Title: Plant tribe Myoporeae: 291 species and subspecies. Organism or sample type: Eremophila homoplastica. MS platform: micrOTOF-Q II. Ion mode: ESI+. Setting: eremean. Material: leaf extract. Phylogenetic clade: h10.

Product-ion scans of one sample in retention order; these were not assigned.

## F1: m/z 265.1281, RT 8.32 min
{"x": [83.0496, 81.0342, 149.0977, 127.0399, 93.0712, 105.0706, 117.0711, 119.0858, 84.0523, 147.0830, 82.0368, 91.0546, 121.0658, 145.0684, 149.0617, 107.0861, 163.0762, 135.0815, 109.0300, 81.0684, 97.0275, 168.0955], "RelativeIntensity": [100, 66, 19, 13, 7, 7, 5, 5, 4, 4, 4, 3, 3, 3, 3, 3, 3, 3, 3, 3, 2, 2]}

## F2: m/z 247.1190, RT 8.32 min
{"x": [83.0495, 149.0993, 147.0796, 145.0699, 119.0857, 91.0556, 135.0826, 151.0785, 107.0856, 129.0710, 105.0678, 93.0716, 121.0727, 117.0716, 131.0930, 193.1144, 134.1151, 201.1139, 149.0622, 142.0781, 85.0673, 171.1295], "RelativeIntensity": [100, 19, 17, 15, 14, 13, 12, 11, 10, 9, 9, 8, 8, 8, 7, 7, 7, 6, 6, 6, 6, 5]}

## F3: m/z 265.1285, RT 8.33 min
{"x": [83.0497, 81.0340, 149.0971, 127.0396, 105.0699, 93.0716, 84.0532, 145.0661, 119.0857, 135.0816, 91.0554, 121.0649, 163.0761, 82.0380, 147.0807, 107.0855, 117.0695, 131.0854, 79.0544, 149.0663, 81.0698, 99.0461], "RelativeIntensity": [100, 69, 23, 15, 5, 5, 5, 4, 4, 4, 4, 4, 4, 4, 3, 3, 3, 2, 2, 2, 2, 2]}

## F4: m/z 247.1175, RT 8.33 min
{"x": [83.0501, 149.0973, 105.0714, 91.0547, 145.0646, 107.0862, 93.0687, 159.1178, 173.1344, 84.0538, 119.0872, 121.0648, 135.0817, 149.0596, 131.0865, 168.0903, 187.1068, 159.0774, 157.1104, 143.0879, 201.1271, 95.0912], "RelativeIntensity": [100, 19, 14, 13, 12, 10, 8, 7, 6, 6, 6, 6, 5, 5, 5, 5, 5, 5, 5, 4, 4, 4]}

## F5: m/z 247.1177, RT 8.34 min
{"x": [83.0492, 91.0555, 131.0868, 149.1001, 145.0630, 159.0775, 79.0545, 107.0875, 105.0706, 119.0869, 121.0644, 141.0696, 84.0526, 149.0603, 117.0746, 168.1007, 95.0845, 93.0689, 187.1194, 95.0473, 128.0648, 183.1208], "RelativeIntensity": [100, 16, 12, 12, 12, 9, 9, 9, 9, 9, 8, 8, 7, 7, 7, 6, 6, 6, 6, 5, 5, 5]}

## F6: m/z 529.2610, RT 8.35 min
{"x": [265.1455, 83.0499, 209.0820, 247.1356, 191.0722, 266.1461, 227.0942, 165.0922, 149.0961, 147.0812, 163.0749, 210.0851, 219.1395, 123.1175, 167.1069, 127.0386, 84.0528, 201.1297, 248.1363, 229.1245, 81.0331, 119.0858], "RelativeIntensity": [100, 85, 44, 20, 19, 16, 11, 10, 10, 8, 7, 7, 7, 7, 6, 6, 5, 4, 4, 4, 3, 3]}

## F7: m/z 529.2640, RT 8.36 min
{"x": [265.1449, 83.0496, 209.0813, 247.1336, 191.0712, 266.1476, 227.0921, 149.0966, 165.0922, 167.1068, 147.0810, 219.1380, 163.0750, 123.1180, 127.0398, 210.0856, 167.0713, 84.0536, 229.1220, 119.0862, 201.1270, 145.0656], "RelativeIntensity": [100, 77, 43, 21, 17, 15, 13, 10, 10, 9, 9, 7, 6, 5, 5, 5, 5, 4, 4, 3, 3, 3]}

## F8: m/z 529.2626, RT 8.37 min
{"x": [265.1445, 83.0494, 209.0822, 247.1348, 191.0714, 266.1497, 227.0935, 165.0919, 147.0806, 149.0981, 167.1053, 219.1397, 163.0769, 123.1172, 210.0854, 127.0415, 167.0718, 229.1248, 248.1357, 84.0537, 201.1294, 145.0652], "RelativeIntensity": [100, 89, 45, 21, 18, 15, 14, 12, 9, 9, 8, 7, 6, 6, 6, 5, 4, 4, 4, 4, 4, 4]}

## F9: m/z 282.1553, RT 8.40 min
{"x": [83.0494, 81.0341, 127.0403, 149.0959, 84.0528, 93.0714, 147.0815, 163.0758, 119.0886, 109.0272, 135.0799, 117.0701, 121.0671, 149.0599, 105.0707, 145.0651, 139.1126, 167.0725], "RelativeIntensity": [100, 41, 22, 16, 5, 4, 4, 4, 4, 3, 3, 3, 3, 3, 3, 3, 2, 2]}

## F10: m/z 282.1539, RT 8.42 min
{"x": [83.0492, 81.0335, 127.0392, 149.0964, 84.0522, 93.0680, 119.0848, 147.0811, 191.0688, 117.0701, 149.0632, 105.0704, 135.0800, 163.0775, 145.0695, 91.0554, 82.0377, 123.1155, 121.0648, 131.0884, 167.0723, 109.0294], "RelativeIntensity": [100, 48, 23, 15, 6, 5, 4, 4, 4, 4, 4, 3, 3, 3, 3, 3, 3, 3, 2, 2, 2, 2]}

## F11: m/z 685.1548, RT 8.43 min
{"x": [207.0672, 317.0671, 369.1132, 208.0710, 369.1629, 351.1038, 351.1589, 370.1313, 175.0415, 261.7709, 318.1934], "RelativeIntensity": [100, 19, 15, 13, 11, 7, 7, 4, 4, 4, 4]}

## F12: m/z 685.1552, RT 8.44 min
{"x": [207.0671, 317.0697, 208.0690, 369.1209, 369.1811, 175.0334, 318.0782, 319.0911, 292.0992, 225.1004, 351.1061, 119.0843], "RelativeIntensity": [100, 22, 11, 11, 5, 4, 4, 3, 3, 3, 2, 2]}

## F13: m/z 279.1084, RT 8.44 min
{"x": [83.0496, 81.0347, 127.0408, 149.0973, 93.0697, 121.0643, 91.0539, 105.0753, 195.0751, 135.0778, 149.0585, 125.0233, 107.0882, 71.0159, 97.0277, 163.0783, 154.1090, 169.1074, 177.0528, 139.0720, 103.0651, 115.0738], "RelativeIntensity": [100, 21, 19, 17, 16, 8, 7, 7, 7, 7, 6, 5, 4, 4, 4, 4, 4, 4, 4, 4, 3, 3]}

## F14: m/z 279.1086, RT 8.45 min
{"x": [83.0501, 149.0632, 81.0334, 127.0387, 105.0718, 121.0685, 93.0680, 95.0488, 149.1002, 167.0694, 117.0709, 79.0541, 135.0802, 111.0440, 119.0943, 147.0825, 163.0731, 139.0550, 107.0846, 245.1367, 91.0532, 177.0534], "RelativeIntensity": [100, 25, 24, 12, 10, 9, 8, 7, 7, 7, 7, 6, 6, 6, 6, 6, 5, 5, 5, 5, 5, 5]}

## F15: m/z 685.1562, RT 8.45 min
{"x": [207.0665, 369.1109, 208.0674, 317.0646, 175.0418, 351.1403, 370.1227, 352.0938, 209.0959, 211.1669, 318.0541, 298.1234], "RelativeIntensity": [100, 22, 21, 20, 6, 5, 5, 5, 4, 4, 4, 3]}

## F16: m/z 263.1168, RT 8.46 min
{"x": [83.0496, 81.0338, 149.0976, 127.0405, 147.0822, 93.0702, 117.0727, 105.0694, 135.0805, 107.0864, 119.0874, 91.0558, 145.0672, 109.0277, 97.0310, 79.0534, 149.0613, 121.0642, 131.0847], "RelativeIntensity": [100, 64, 20, 12, 5, 5, 5, 4, 4, 4, 4, 4, 4, 4, 4, 3, 3, 2, 2]}

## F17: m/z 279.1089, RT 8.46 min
{"x": [83.0503, 81.0338, 105.0690, 127.0391, 149.0573, 121.0660, 97.0336, 91.0526, 93.0730, 195.0634, 163.0792, 79.0542, 149.0849, 143.0405, 105.0352, 161.0661, 133.0594, 135.0794, 177.0533, 182.0795, 187.1147, 107.0917], "RelativeIntensity": [100, 36, 31, 23, 20, 15, 10, 9, 9, 9, 9, 9, 8, 8, 8, 8, 7, 7, 6, 6, 6, 6]}

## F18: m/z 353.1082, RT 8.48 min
{"x": [207.0665, 175.0420, 208.0664, 119.0523, 147.0478, 83.0481, 121.0759, 233.0988, 99.0509, 167.0726, 176.0482, 148.0721], "RelativeIntensity": [100, 44, 25, 11, 8, 8, 6, 6, 6, 6, 5, 5]}

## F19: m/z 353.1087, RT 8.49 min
{"x": [207.0642, 175.0411, 208.0684, 176.0437, 119.0503, 83.0492, 147.0454, 259.0773, 288.2234, 167.0752, 195.0566], "RelativeIntensity": [100, 34, 19, 10, 9, 9, 7, 6, 5, 5, 5]}

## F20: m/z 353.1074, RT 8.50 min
{"x": [207.0670, 175.0396, 208.0692, 147.0411, 277.0919, 167.0732, 83.0506, 111.0450, 209.0806, 99.0424, 176.0489, 257.0791, 81.0697], "RelativeIntensity": [100, 43, 14, 9, 8, 7, 7, 6, 4, 4, 3, 3, 3]}

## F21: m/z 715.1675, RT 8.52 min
{"x": [207.0670, 347.0782, 369.1228, 208.0735, 351.1187, 175.0380, 348.0831, 370.1217], "RelativeIntensity": [100, 17, 15, 11, 5, 5, 4, 4]}

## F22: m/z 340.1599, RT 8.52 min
{"x": [209.0823, 191.0706, 125.0261, 163.0794, 145.0641, 147.0806, 83.0478, 111.0422, 119.0845, 127.0405, 135.0813, 165.0891, 91.0553, 117.0701, 210.0892, 149.0567, 173.0694, 135.1124, 192.0717, 107.0788, 113.0602, 209.1575], "RelativeIntensity": [100, 79, 26, 25, 20, 15, 14, 13, 12, 10, 9, 8, 8, 8, 7, 7, 6, 6, 6, 6, 6, 6]}

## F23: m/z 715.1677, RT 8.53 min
{"x": [207.0669, 347.0780, 208.0708, 369.1205, 351.1061, 175.0435, 370.1243], "RelativeIntensity": [100, 20, 14, 14, 8, 4, 3]}

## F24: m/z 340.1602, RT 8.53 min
{"x": [209.0830, 191.0706, 145.0665, 83.0491, 125.0243, 147.0839, 163.0801, 111.0449, 117.0711, 119.0836, 210.0956, 105.0727, 135.0789, 91.0543, 107.0848, 121.0589, 81.0314, 97.0301, 181.0976, 107.0461, 227.0855, 119.0498], "RelativeIntensity": [100, 82, 29, 24, 24, 23, 21, 17, 16, 15, 12, 10, 10, 9, 8, 8, 7, 7, 6, 6, 6, 6]}

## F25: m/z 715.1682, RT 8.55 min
{"x": [207.0662, 347.0770, 369.1235, 208.0700, 351.1058, 348.0799, 175.0420, 370.1279], "RelativeIntensity": [100, 18, 15, 11, 6, 4, 3, 3]}

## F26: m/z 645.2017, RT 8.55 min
{"x": [317.0692, 149.0974, 167.1070, 311.1479, 329.1623, 318.0602, 81.0716, 293.1389, 168.1135, 330.1679, 167.1552, 293.1776, 150.1069, 83.0491, 209.0854, 539.6735, 145.0486, 152.1046, 207.0632, 294.1342, 82.0735], "RelativeIntensity": [100, 83, 59, 34, 32, 22, 20, 16, 12, 11, 10, 10, 9, 7, 7, 6, 6, 6, 6, 6, 5]}

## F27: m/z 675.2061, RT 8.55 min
{"x": [347.0760, 149.0965, 167.1077, 329.1609, 81.0703, 348.0790, 311.1501, 150.1031, 168.1100, 121.0990, 293.1412, 349.0758, 219.0577, 207.0714, 507.2228, 139.1127, 312.1620, 79.0591], "RelativeIntensity": [100, 77, 47, 28, 21, 16, 15, 8, 8, 7, 7, 7, 7, 5, 5, 4, 4, 4]}

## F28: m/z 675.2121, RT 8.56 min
{"x": [347.0793, 149.0963, 167.1093, 81.0695, 329.1634, 348.0828, 311.1554, 293.1419, 121.1023, 168.1106, 294.1449, 330.1613, 349.0957, 150.1031, 79.0537, 139.1125, 207.0657, 97.0369, 145.0497, 642.8481, 82.0759, 105.0952], "RelativeIntensity": [100, 72, 43, 30, 29, 23, 21, 13, 11, 8, 7, 7, 7, 6, 5, 5, 4, 4, 4, 4, 3, 3]}

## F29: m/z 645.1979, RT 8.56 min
{"x": [317.0685, 149.0971, 167.1087, 81.0711, 311.1478, 329.1621, 293.1398, 168.1109, 121.1001, 318.0702, 97.0324, 139.1110, 149.1414, 247.1338, 150.1036, 312.1606, 127.0383, 93.0696, 110.0349, 311.2302, 111.0430, 321.0872], "RelativeIntensity": [100, 72, 64, 33, 26, 21, 13, 13, 12, 12, 9, 8, 7, 6, 6, 6, 6, 6, 6, 5, 5, 4]}

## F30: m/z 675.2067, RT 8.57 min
{"x": [347.0777, 149.0985, 167.1070, 329.1600, 348.0773, 81.0705, 293.1376, 311.1548, 168.1111, 330.1623, 312.1490, 150.1043, 121.1025, 349.0862, 127.0444, 111.0436, 207.0735, 145.0497, 97.0286, 93.0678], "RelativeIntensity": [100, 52, 44, 26, 18, 16, 15, 13, 8, 4, 4, 4, 3, 3, 3, 3, 3, 2, 2, 2]}
